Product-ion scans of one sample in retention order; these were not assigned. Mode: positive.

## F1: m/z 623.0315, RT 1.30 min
331.9387,8|351.9467,6|393.9603,15|413.9680,10|415.9625,12|455.9800,13|457.9778,5|475.9868,17|477.9828,29|540.0032,76|541.0027,8|558.0134,26|559.0200,4|623.0317,100

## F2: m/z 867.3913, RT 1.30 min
155.0466,4|171.0437,9|244.1062,6|268.1095,6|286.1252,3|301.1321,4|318.1162,8|398.1926,22|399.1946,4|414.1894,10|438.1899,9|439.1902,3|454.1878,6|456.2010,4|472.1964,5|511.2491,60|512.2520,20|513.2471,3|568.2722,10|624.2642,6|669.3179,7|681.3229,100|682.3251,33|683.3262,8|792.3627,4|867.3898,71

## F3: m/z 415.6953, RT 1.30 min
70.0119,19|86.0119,68|86.0483,58|102.0109,22|127.0482,29|129.0627,20|132.0267,17|141.0289,16|143.0454,63|143.0814,100|155.0475,81|159.0429,30|171.0447,97|172.0472,16|187.0422,29|243.1099,24|244.1064,21|255.1239,14|284.1029,31|284.1413,43|300.0997,24|329.1818,14|331.1371,19|343.1605,14|358.6591,36|359.1572,15|360.1872,20|361.1687,18

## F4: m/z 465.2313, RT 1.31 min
86.0123,22|101.0268,6|120.0409,15|127.0466,8|129.0279,13|129.0630,30|143.0457,16|143.0826,8|155.0482,14|156.0444,7|171.0444,40|186.0936,15|189.0586,7|197.1003,7|200.0766,15|205.0551,15|228.0738,13|229.1050,7|233.1062,12|243.1207,7|257.1030,28|261.1024,9|318.1141,100|319.1172,13|333.1628,8|342.2009,13|356.1795,16|413.2062,8

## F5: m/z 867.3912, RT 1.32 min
171.0443,11|244.1081,11|268.1092,5|284.1052,7|286.1235,4|301.1361,4|318.1126,8|398.1922,27|399.1929,4|414.1889,10|415.1920,4|438.1901,14|454.1862,12|455.1855,4|456.2022,7|472.1944,6|511.2471,69|512.2489,17|513.2529,5|568.2687,6|606.2820,5|624.2622,7|669.3179,7|681.3224,100|682.3243,42|683.3237,8|849.3806,5|867.3904,73

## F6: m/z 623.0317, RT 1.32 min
289.9255,4|331.9383,6|351.9475,7|353.9421,4|393.9611,14|413.9671,10|415.9624,10|455.9793,10|475.9871,15|477.9833,34|478.9770,4|540.0029,81|541.0070,9|558.0142,26|623.0316,100

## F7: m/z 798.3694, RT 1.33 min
155.0479,11|171.0460,10|244.1431,15|245.0934,22|260.1027,14|268.1100,10|311.1200,18|318.1144,10|373.1593,21|374.1552,10|399.1777,60|400.1804,29|410.1607,9|414.2263,61|415.2275,15|456.2022,15|543.2395,21|544.2354,13|594.2871,9|640.2945,93|641.2913,55|642.2883,13|670.3057,25|671.3070,11|780.3611,11|795.4054,78|796.4059,34|798.3685,100

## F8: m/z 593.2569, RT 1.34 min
86.0118,19|120.0410,19|127.0466,16|129.0637,6|143.0456,9|155.0462,17|156.0418,12|171.0445,34|173.0609,7|189.0582,100|190.0607,10|230.0904,16|233.1044,19|240.0757,10|244.1086,16|258.0888,53|261.1033,16|276.1003,14|286.1229,21|318.1263,17|319.1332,8|343.1493,6|377.1736,18|405.1679,36|406.1682,6|446.1819,29|447.1842,8|593.2555,32

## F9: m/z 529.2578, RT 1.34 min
70.0127,29|86.0115,25|86.0495,12|115.0452,25|127.0473,48|129.0638,19|141.0292,16|143.0457,21|155.0469,71|159.0441,30|171.0443,52|187.0418,34|187.0786,100|189.0569,37|226.0946,41|244.1062,88|268.1093,12|272.1056,18|272.1403,16|286.1213,35|288.1000,14|300.1037,51|301.1378,19|413.1989,15|414.1908,61|415.1894,14|499.2231,21|527.2804,46

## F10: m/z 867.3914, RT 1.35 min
155.0477,4|171.0445,7|244.1078,10|268.1091,5|284.1040,3|301.1367,3|381.1664,4|398.1952,25|399.1965,4|414.1902,11|426.1946,3|438.1888,11|454.1878,11|456.2094,4|472.1987,4|511.2476,68|512.2503,21|513.2545,4|568.2699,8|606.2875,6|624.2650,5|669.3215,7|681.3225,100|682.3254,37|683.3267,6|792.3707,6|849.3823,4|867.3923,78

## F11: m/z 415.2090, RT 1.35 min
70.0129,49|86.0121,25|86.0485,22|102.0105,18|110.0274,7|115.0445,7|127.0483,49|129.0642,12|130.0131,8|132.0630,15|141.0300,21|143.0461,24|143.0824,18|147.0397,11|155.0473,100|156.0496,13|159.0434,36|171.0454,37|187.0419,26|197.1011,22|243.1129,33|244.1061,19|256.1073,19|284.1056,40|285.1104,8|300.1018,8|302.1176,12|415.2088,13

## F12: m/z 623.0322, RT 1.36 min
289.9250,5|331.9388,7|351.9498,5|353.9424,4|393.9600,15|413.9675,12|415.9635,9|455.9798,13|457.9757,5|475.9865,16|477.9833,30|540.0023,75|541.0040,8|558.0148,28|623.0316,100

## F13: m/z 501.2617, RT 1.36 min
70.0139,4|86.0119,14|86.0483,14|127.0476,5|129.0623,7|143.0448,25|143.0817,10|155.0468,7|171.0450,100|171.0809,12|172.0484,6|187.0788,8|188.0729,7|197.1001,5|203.1120,15|240.1112,4|242.0925,4|256.1450,28|260.1415,4|284.1422,28|285.1458,4|299.1189,10|327.1862,4|355.1864,4|373.1963,46|374.2010,10|384.2154,5|412.2077,4

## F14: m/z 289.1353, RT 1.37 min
70.0133,10|86.0117,9|100.0311,3|103.0104,9|120.0401,100|121.0449,7|127.0476,21|128.0318,20|143.0462,14|145.0617,8|155.0467,12|163.0761,7|171.0440,22|242.1276,9|260.1407,11

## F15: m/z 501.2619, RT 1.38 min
86.0118,16|86.0483,19|127.0473,5|129.0260,4|129.0643,4|143.0455,24|143.0818,15|155.0480,6|169.1026,5|171.0446,100|171.0814,9|172.0472,7|187.0788,7|188.0747,10|189.0592,3|203.1117,13|242.0897,6|256.1444,23|260.1391,3|284.1418,31|285.1433,5|299.1193,9|300.1182,4|302.1545,4|373.1962,44|374.2013,11|384.2115,6|412.2086,6

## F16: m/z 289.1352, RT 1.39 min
70.0133,11|86.0116,13|100.0319,3|103.0099,10|120.0402,100|121.0444,9|127.0474,19|128.0315,14|129.0631,4|143.0458,17|143.0814,3|145.0621,11|155.0465,14|163.0749,8|171.0445,20|224.1149,3|242.1273,7|260.1389,14

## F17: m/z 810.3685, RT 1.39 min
127.0475,6|155.0464,9|171.0442,13|173.0582,7|244.1068,12|260.1049,6|268.1115,15|325.1354,7|357.1645,9|412.2127,6|414.1929,14|432.1660,9|438.1906,11|454.2222,51|455.2281,9|456.2013,7|493.2367,6|511.2484,35|512.2535,8|521.2360,8|549.2284,12|568.2719,30|569.2819,12|624.2984,77|625.3019,20|626.3004,6|681.3239,9|810.3697,100

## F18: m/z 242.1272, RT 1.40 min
70.0143,7|83.9958,100|84.0332,11|86.0483,79|97.0195,5|98.9303,42|110.0289,8|113.0643,5|116.9445,38|120.0406,5|129.0297,11|129.0614,4|134.9585,16|141.0280,4|141.0660,24|152.0703,7|152.9727,10|169.1021,30|175.0890,6|181.0657,6|182.9769,4|185.9645,4|197.1000,68|198.1028,8|198.9558,4|200.9906,4|218.0264,4|225.0986,7

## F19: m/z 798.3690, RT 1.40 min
155.0471,8|171.0459,10|245.0909,17|260.1034,14|268.1080,13|286.1228,7|371.1493,8|373.1573,13|399.1795,75|400.1767,26|410.1555,12|414.2274,19|426.1892,10|454.2220,7|511.2451,7|543.2376,19|544.2377,13|640.2928,70|641.2916,60|642.2902,18|670.3055,22|671.3160,9|680.2924,7|697.3159,7|698.3112,9|795.4022,22|796.4052,14|798.3691,100

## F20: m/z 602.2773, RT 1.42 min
86.0117,6|127.0479,4|143.0454,13|143.0816,8|155.0460,4|171.0448,41|171.0824,3|172.0482,4|187.0424,3|188.0744,3|191.0376,27|214.0923,9|242.0908,50|243.0935,6|260.1031,3|262.0816,13|263.0864,6|299.1175,5|319.1080,9|320.1114,6|357.1273,19|384.2139,5|414.1530,4|417.1728,13|432.1647,100|433.1680,20|434.1701,4|602.2833,4

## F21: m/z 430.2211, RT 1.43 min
70.0124,6|84.0314,4|86.0120,35|86.0489,9|102.0102,5|127.0475,13|128.0499,5|129.0633,12|141.0281,3|143.0450,38|143.0814,23|144.0483,5|147.0408,12|155.0475,14|156.0484,8|159.0443,6|171.0448,40|172.0472,5|187.0413,3|189.0584,4|240.1121,3|244.1045,6|260.1033,100|261.1076,11

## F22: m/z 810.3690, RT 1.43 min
155.0484,15|171.0444,15|222.0979,8|244.1077,13|260.1029,10|268.1103,14|325.1330,9|351.1559,8|357.1642,10|397.1634,7|414.1885,20|438.1863,14|446.1972,7|454.2220,51|455.2278,19|511.2465,32|512.2514,11|521.2292,8|549.2311,12|568.2715,33|569.2752,10|624.2981,93|625.3000,30|626.3042,7|680.2963,7|681.3246,7|792.3624,9|810.3683,100

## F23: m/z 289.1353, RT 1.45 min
70.0130,9|86.0121,9|103.0100,8|120.0402,100|121.0437,7|127.0475,20|128.0316,18|143.0448,14|145.0612,7|155.0477,14|163.0758,11|171.0450,20|242.1279,9|260.1402,14

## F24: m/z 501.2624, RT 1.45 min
70.0139,4|86.0120,17|86.0484,21|127.0478,12|129.0628,5|143.0450,29|143.0821,12|155.0478,18|171.0446,100|171.0821,8|172.0469,9|187.0775,12|188.0742,7|203.1115,11|215.1138,12|217.0920,6|228.0738,5|242.0915,6|245.0925,5|256.1451,24|260.1367,4|284.1420,29|285.1455,6|299.1242,7|302.1180,6|373.1970,52|374.2023,9|384.2122,6

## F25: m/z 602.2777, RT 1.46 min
86.0117,9|143.0452,8|143.0816,5|155.0477,5|171.0446,44|172.0475,3|187.0426,5|191.0372,23|214.0923,11|242.0914,43|243.0935,5|260.1036,4|262.0823,14|263.0843,8|299.1198,5|319.1087,10|320.1133,6|357.1294,21|358.1302,5|384.2126,6|412.2151,5|414.1506,4|417.1721,17|432.1653,100|433.1672,19|434.1681,4

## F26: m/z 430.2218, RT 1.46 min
70.0125,6|86.0118,40|86.0483,11|87.0151,3|102.0103,4|127.0475,10|129.0625,9|141.0290,5|143.0450,32|143.0813,24|144.0484,5|147.0413,11|155.0470,12|156.0518,5|159.0433,4|171.0444,47|171.0814,5|172.0474,4|189.0580,4|244.1080,4|255.1281,3|260.1036,100|261.1069,12|428.2390,3

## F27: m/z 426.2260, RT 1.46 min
70.0130,12|86.0123,17|86.0481,5|116.0293,15|127.0477,67|128.0493,4|129.0641,8|143.0461,13|143.0827,6|155.0473,100|156.0507,7|169.1025,12|171.0445,16|173.0607,33|197.1006,6|212.0779,3|226.1312,10|236.1174,10|254.1289,12|255.1272,3|260.1039,29|283.1571,3|296.0890,3|311.1549,9|426.2277,4

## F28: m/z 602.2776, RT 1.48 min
86.0121,7|127.0468,3|143.0448,9|143.0818,6|155.0476,4|171.0444,46|187.0425,5|188.0738,5|191.0372,29|214.0927,7|242.0912,45|243.0954,7|260.1028,3|262.0836,16|263.0863,7|299.1210,3|319.1087,9|320.1111,5|357.1268,21|358.1326,4|384.2141,6|412.2114,4|414.1539,4|417.1715,16|418.1747,4|432.1646,100|433.1674,24|434.1718,3

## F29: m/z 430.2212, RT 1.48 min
70.0133,5|86.0122,34|86.0488,8|127.0476,7|128.0524,4|129.0638,9|141.0310,3|143.0454,27|143.0820,17|144.0458,4|147.0408,13|155.0478,13|156.0518,5|171.0446,39|189.0583,4|260.1038,100|261.1070,12|268.1113,4

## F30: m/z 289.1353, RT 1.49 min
70.0133,10|86.0123,10|100.0311,3|103.0101,10|120.0404,100|121.0437,9|127.0475,16|128.0321,15|143.0456,17|145.0609,11|155.0467,11|156.0468,4|163.0741,6|171.0442,17|242.1272,6|260.1400,11

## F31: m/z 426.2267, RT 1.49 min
70.0124,12|86.0121,18|86.0484,4|116.0289,13|127.0474,61|128.0508,5|129.0639,9|143.0452,14|143.0822,7|147.0421,3|155.0475,100|156.0502,8|169.1007,7|171.0441,18|173.0609,30|197.1025,4|226.1314,10|236.1147,8|254.1288,12|260.1036,33|283.1574,4|296.0897,3|311.1555,10|369.2040,3|426.2216,3

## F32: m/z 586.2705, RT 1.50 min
70.0133,10|127.0476,20|136.0241,10|141.0659,4|155.0475,36|159.0425,4|171.0440,9|187.0785,100|188.0804,9|189.0580,4|226.0931,9|227.0428,4|242.0917,7|244.1069,50|244.1425,4|245.1106,8|286.1203,3|313.1697,4|388.1647,6|412.2133,7|414.2234,8|420.1787,4|429.1836,6|469.2341,5|493.2167,6|583.2883,5|584.3335,11|586.2738,7

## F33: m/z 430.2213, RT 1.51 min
70.0133,6|86.0121,46|86.0482,8|127.0470,9|129.0634,9|141.0291,3|143.0453,32|143.0813,21|144.0482,3|147.0405,10|155.0479,9|156.0505,4|171.0448,36|172.0482,5|189.0586,3|260.1033,100|261.1059,14|262.1081,3

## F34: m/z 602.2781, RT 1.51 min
86.0118,8|143.0452,13|143.0812,8|155.0466,3|171.0448,44|172.0488,4|187.0423,5|188.0730,4|191.0375,31|214.0927,8|242.0912,46|243.0954,6|262.0823,14|263.0856,12|319.1108,7|320.1133,8|357.1281,24|358.1321,4|384.2140,5|412.2104,5|414.1544,4|417.1713,19|418.1731,4|432.1649,100|433.1663,22

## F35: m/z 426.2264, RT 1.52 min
70.0131,15|86.0119,26|86.0483,6|116.0299,14|127.0474,82|128.0513,5|129.0630,9|143.0457,21|143.0818,10|147.0419,5|155.0474,100|156.0495,7|167.0489,4|169.1026,9|171.0454,23|173.0609,36|183.1194,8|197.1013,3|212.0770,5|226.1302,11|236.1165,10|254.1266,10|260.1040,43|283.1590,5|311.1557,12|312.1594,3|369.2015,4|426.2289,4

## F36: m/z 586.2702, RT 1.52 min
70.0132,12|127.0472,21|136.0254,8|143.0465,4|155.0477,36|156.0488,4|169.0637,4|171.0446,10|187.0786,100|188.0816,14|226.0936,6|242.0916,4|244.1064,56|244.1405,4|245.1074,7|286.1243,4|388.1660,4|412.2115,6|414.2260,7|416.1813,4|418.1797,4|429.1840,5|453.1648,4|469.2327,4|577.2678,6|584.3038,7|584.3386,7|586.2739,11

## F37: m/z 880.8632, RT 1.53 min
171.0423,12|187.0410,14|188.0742,12|240.0747,9|258.0870,43|260.1002,13|300.1022,9|432.1636,14|444.1649,38|445.1690,11|511.2390,9|557.2158,8|659.2762,39|659.7716,28|660.2773,16|672.2512,13|681.3187,9|702.7908,11|755.8288,9|756.3289,9|775.3470,34|776.3538,10|787.8281,100|788.3329,69|788.8294,38|789.3305,14|878.3821,9|880.8647,76

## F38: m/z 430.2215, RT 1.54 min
70.0131,5|86.0120,39|86.0485,10|127.0474,6|129.0637,4|143.0451,30|143.0819,20|144.0478,3|147.0403,11|155.0474,6|171.0448,42|172.0490,4|183.1188,3|189.0581,4|260.1040,100|261.1055,13

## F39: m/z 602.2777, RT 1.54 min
86.0120,6|143.0452,11|143.0816,5|145.0242,4|155.0472,5|171.0446,42|187.0439,3|191.0370,26|214.0928,8|242.0909,50|243.0951,5|260.1049,4|262.0829,15|263.0854,10|299.1177,4|319.1093,10|320.1128,6|357.1275,20|358.1302,3|384.2135,5|412.2105,4|414.1545,4|417.1728,18|418.1738,5|432.1643,100|433.1674,21|434.1715,4|602.2805,3

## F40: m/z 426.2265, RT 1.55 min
70.0128,15|86.0121,28|86.0483,10|116.0300,14|127.0470,73|128.0501,6|129.0631,7|143.0450,19|143.0819,13|147.0404,7|155.0476,100|156.0498,9|169.1009,9|171.0459,30|173.0607,36|183.1200,16|195.0850,4|197.1012,4|211.1187,10|212.0784,5|226.1301,9|233.1251,5|236.1169,9|254.1290,9|260.1035,61|311.1549,10|330.1885,8|426.2236,4

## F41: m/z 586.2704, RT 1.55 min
70.0136,9|127.0476,22|129.0632,4|136.0225,4|143.0448,3|155.0480,27|156.0475,3|159.0435,4|171.0441,6|173.0596,3|187.0789,100|188.0827,11|189.0591,6|226.0932,5|244.1067,41|245.1071,4|260.1047,4|286.1236,6|343.1491,5|388.1680,4|412.2081,7|414.1905,3|414.2249,6|418.1817,6|429.1909,4|558.0134,4|584.3131,7|586.2779,7

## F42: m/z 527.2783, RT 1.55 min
70.0135,15|86.0130,7|127.0468,52|129.0637,7|143.0445,6|155.0475,100|156.0497,10|169.1008,8|171.0448,17|187.0780,7|197.1005,5|212.0780,5|217.0934,44|218.0959,7|226.1299,6|236.1167,8|244.1068,14|254.1285,13|256.1084,18|274.1212,27|286.1209,6|288.1005,9|300.1003,7|301.1320,6|311.1546,15|361.1618,8|414.1888,15|527.2800,28

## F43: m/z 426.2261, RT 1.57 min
70.0128,19|86.0122,45|86.0490,15|116.0291,15|126.0161,8|127.0474,69|128.0500,9|129.0631,5|143.0453,32|143.0815,18|147.0409,10|155.0471,100|156.0493,7|169.1011,13|171.0443,30|173.0610,34|183.1192,43|195.0844,5|197.1011,4|211.1183,18|226.1316,7|233.1257,6|236.1156,10|254.1287,10|260.1037,74|311.1555,9|312.1688,6|330.1884,15

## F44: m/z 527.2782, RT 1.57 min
70.0131,15|86.0121,6|127.0472,54|143.0452,5|155.0472,100|156.0502,10|169.1011,8|171.0453,15|187.0784,6|189.0561,8|199.0785,6|212.0770,5|217.0933,54|218.0949,6|226.1301,7|236.1159,9|244.1068,18|244.1444,5|254.1290,12|256.1088,20|272.1065,7|274.1206,32|286.1205,8|311.1555,14|343.1448,6|361.1588,10|414.1897,11|527.2810,32

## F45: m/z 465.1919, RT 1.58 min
70.0127,4|86.0118,35|86.0490,4|110.0286,3|120.0404,36|127.0479,11|128.0315,4|129.0637,8|130.0116,4|143.0451,29|145.0598,3|148.0246,5|155.0475,15|171.0450,49|189.0589,13|205.0548,20|233.1042,14|242.0922,6|261.1018,9|300.1003,4|318.1143,100|319.1176,12|320.1213,3|343.1469,4|386.1890,3|465.1927,11

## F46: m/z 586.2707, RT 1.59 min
70.0121,7|127.0471,27|129.0647,12|136.0242,8|143.0462,9|155.0471,32|159.0430,5|171.0459,11|173.0607,10|187.0779,100|188.0805,12|189.0567,8|226.0950,14|242.0904,7|244.1068,54|245.1089,11|286.1172,7|343.1464,6|370.1945,5|388.1682,5|388.6656,6|412.2120,12|414.2255,9|418.1829,13|429.1839,9|583.2892,10|584.2993,17|586.2714,16

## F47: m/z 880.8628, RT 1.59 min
171.0447,9|188.0740,9|189.0586,7|258.0855,29|260.1055,13|286.1210,10|300.1055,14|444.1632,52|452.2041,9|511.2529,7|557.2236,8|568.2701,7|659.2778,53|659.7768,30|660.2775,15|702.7913,11|756.3376,7|775.3461,28|776.3500,11|777.3515,7|787.8289,100|788.3344,64|788.8320,45|789.3307,22|871.8553,9|872.3505,7|878.3917,8|880.8646,81

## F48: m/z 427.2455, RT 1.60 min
70.0126,15|86.0119,42|86.0487,12|98.0150,5|116.0298,7|126.0154,9|127.0475,31|143.0454,29|143.0817,21|147.0411,11|155.0471,45|156.0505,4|167.0853,5|169.1013,5|171.0449,38|173.0605,15|183.1191,47|184.1241,5|195.0856,7|211.1179,23|233.1259,10|260.1037,100|261.1056,6|308.1811,5|311.1548,4|312.1746,8|330.1877,18|427.2468,26

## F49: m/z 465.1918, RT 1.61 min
86.0119,37|120.0403,35|127.0471,5|128.0307,3|129.0632,5|130.0109,5|143.0449,25|145.0615,3|148.0256,7|155.0479,6|171.0444,45|172.0481,4|187.0414,5|189.0568,7|205.0554,22|233.1043,11|242.0920,4|261.1034,9|300.1026,4|318.1139,100|319.1169,14|320.1184,4|465.1914,10

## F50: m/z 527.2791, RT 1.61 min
70.0132,12|86.0121,7|127.0475,55|143.0465,7|155.0475,100|156.0487,11|169.1014,7|171.0454,19|173.0605,6|189.0584,6|191.0741,6|199.0805,6|212.0761,6|217.0932,58|218.0965,6|226.1319,6|236.1166,10|244.1078,22|254.1292,12|256.1076,18|272.1029,8|274.1199,31|286.1204,5|311.1560,16|343.1473,8|361.1587,12|414.1909,13|527.2782,32

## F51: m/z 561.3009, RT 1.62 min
70.0127,7|86.0120,9|120.0401,15|127.0472,8|129.0638,11|143.0452,5|147.0780,8|155.0471,10|171.0451,16|189.0573,5|226.1313,12|233.1039,13|244.1057,10|244.1431,54|245.1456,8|260.1074,4|261.1041,14|283.1591,4|286.1209,6|300.1172,6|301.1703,49|302.1721,7|318.1283,4|414.2262,84|415.2295,20|543.2888,14|544.2964,5|561.3008,100

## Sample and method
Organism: Pseudomonas fluorescens
MS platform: impact HD
Run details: setting: growth temperature 28 C; medium: DSMZ medium 514; strain: DSM 106121; extract: methanol
Dataset: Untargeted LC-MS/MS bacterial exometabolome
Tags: Natural products
